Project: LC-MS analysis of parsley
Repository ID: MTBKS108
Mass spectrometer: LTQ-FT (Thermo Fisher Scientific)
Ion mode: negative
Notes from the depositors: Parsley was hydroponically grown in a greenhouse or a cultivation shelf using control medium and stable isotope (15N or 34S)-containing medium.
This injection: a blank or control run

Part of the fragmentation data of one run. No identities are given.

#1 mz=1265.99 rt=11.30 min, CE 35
1006.53 35
1106.14 100

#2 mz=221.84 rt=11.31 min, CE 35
94.02 7
108.21 4
148.91 7
152.29 5
175.99 4
177.96 29
185.89 26
203.87 100
206.70 13
207.33 3
221.90 23

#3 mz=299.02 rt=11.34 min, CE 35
253.11 100
271.13 3

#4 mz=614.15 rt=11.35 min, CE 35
397.41 43
399.89 19
440.04 47
517.90 31
567.58 73
570.39 100
596.11 41
599.15 35

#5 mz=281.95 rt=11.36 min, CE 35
235.92 100
246.02 6
263.98 8

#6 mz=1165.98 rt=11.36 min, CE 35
905.97 8
1006.06 100
1097.44 17

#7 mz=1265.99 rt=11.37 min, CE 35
1106.19 100

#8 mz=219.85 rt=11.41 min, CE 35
146.08 5
173.21 3
173.95 12
175.14 17
175.85 11
177.24 3
182.13 4
191.20 6
201.91 100
204.84 30
219.74 14

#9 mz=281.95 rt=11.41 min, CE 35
235.97 100
238.00 5
245.92 5
263.83 6

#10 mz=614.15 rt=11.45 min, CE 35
559.61 14
567.96 100
570.43 17
596.11 26
598.70 30
605.10 21

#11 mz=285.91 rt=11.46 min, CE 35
198.06 4
201.98 2
208.20 3
239.88 100
240.51 5
241.98 2
248.01 3
268.16 2

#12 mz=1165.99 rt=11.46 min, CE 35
806.07 8
906.14 17
1006.02 100
1102.94 28
1135.44 25
1147.80 13

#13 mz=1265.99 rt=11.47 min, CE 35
1106.11 100

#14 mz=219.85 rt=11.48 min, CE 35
148.26 3
168.20 3
174.03 7
175.97 15
183.85 6
201.85 100
203.98 4
204.90 44
219.89 4

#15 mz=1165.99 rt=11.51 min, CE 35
905.91 76
1006.06 49
1075.78 100
1143.36 63

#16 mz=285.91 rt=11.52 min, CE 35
197.69 2
239.94 100
241.84 10
267.36 2
268.10 2

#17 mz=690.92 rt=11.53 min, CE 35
595.38 23
612.57 38
644.62 76
661.56 73
667.72 36
672.98 87
675.00 22
690.67 100

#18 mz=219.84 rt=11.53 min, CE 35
145.95 3
147.82 2
173.92 7
175.66 23
182.03 3
201.91 100
204.87 35
219.96 4

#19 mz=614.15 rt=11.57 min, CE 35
468.83 8
479.87 20
480.95 6
526.81 24
551.68 9
568.02 100
578.12 5
590.53 5
603.67 23

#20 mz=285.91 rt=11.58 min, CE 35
153.89 3
239.87 100
242.05 4
257.56 3
267.60 5

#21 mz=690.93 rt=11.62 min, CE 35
545.07 21
622.67 16
632.99 49
644.56 57
647.57 100
653.38 62
676.59 39
684.64 48
690.79 10

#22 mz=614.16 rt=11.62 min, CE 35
217.83 19
567.73 67
570.30 27
570.97 11
577.99 30
595.80 100
596.89 33

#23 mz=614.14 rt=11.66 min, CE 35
230.09 5
471.66 34
523.99 15
568.01 6
568.66 5
569.63 4
570.88 6
587.86 13
590.27 13
592.91 10
596.06 14
605.62 100
606.37 6
613.79 3

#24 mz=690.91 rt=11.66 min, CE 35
573.24 76
628.81 41
631.89 100
658.78 94
672.38 40
690.74 78

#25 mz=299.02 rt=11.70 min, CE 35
207.07 3
226.78 3
253.08 100
254.92 5
280.71 3

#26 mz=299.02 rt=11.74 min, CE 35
206.81 3
253.08 100
254.99 5
281.05 3

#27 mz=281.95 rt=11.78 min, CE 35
235.94 100
237.53 2
263.98 15

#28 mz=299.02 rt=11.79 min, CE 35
230.90 2
253.01 100
255.13 7
256.06 2

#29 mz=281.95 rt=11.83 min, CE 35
169.79 3
193.99 2
235.94 100
238.02 4
245.95 6
263.89 14

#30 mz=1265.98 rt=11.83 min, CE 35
1106.10 100

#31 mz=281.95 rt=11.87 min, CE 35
235.91 100
238.05 3
246.01 7
254.09 2
263.92 7

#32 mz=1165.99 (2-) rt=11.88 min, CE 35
1006.17 100

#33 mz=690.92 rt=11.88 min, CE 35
326.29 16
340.65 25
545.13 33
644.75 95
647.52 100
659.12 42
677.45 74
681.29 59

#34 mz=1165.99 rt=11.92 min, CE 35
905.82 7
1006.14 100

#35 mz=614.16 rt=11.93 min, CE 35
545.52 29
567.78 67
568.68 21
578.18 33
583.54 67
586.57 57
591.10 100
603.86 21
604.83 73

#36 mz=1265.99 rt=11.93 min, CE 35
1006.18 16
1106.25 100
1226.58 22

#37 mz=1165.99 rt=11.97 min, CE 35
1006.14 100
1119.45 3

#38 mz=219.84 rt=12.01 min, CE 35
95.64 3
145.79 4
163.03 3
173.13 6
173.98 3
174.93 6
175.95 12
182.14 2
183.81 4
188.08 4
191.19 8
201.83 100
204.93 35
219.93 7

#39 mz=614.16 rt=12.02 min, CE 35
465.20 86
505.97 42
523.91 62
545.85 35
567.85 68
569.08 98
596.07 24
598.82 100
605.06 40

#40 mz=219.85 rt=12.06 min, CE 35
89.17 4
173.94 9
175.23 6
183.99 11
184.65 4
191.19 7
192.85 3
201.89 100
204.91 63
219.87 12
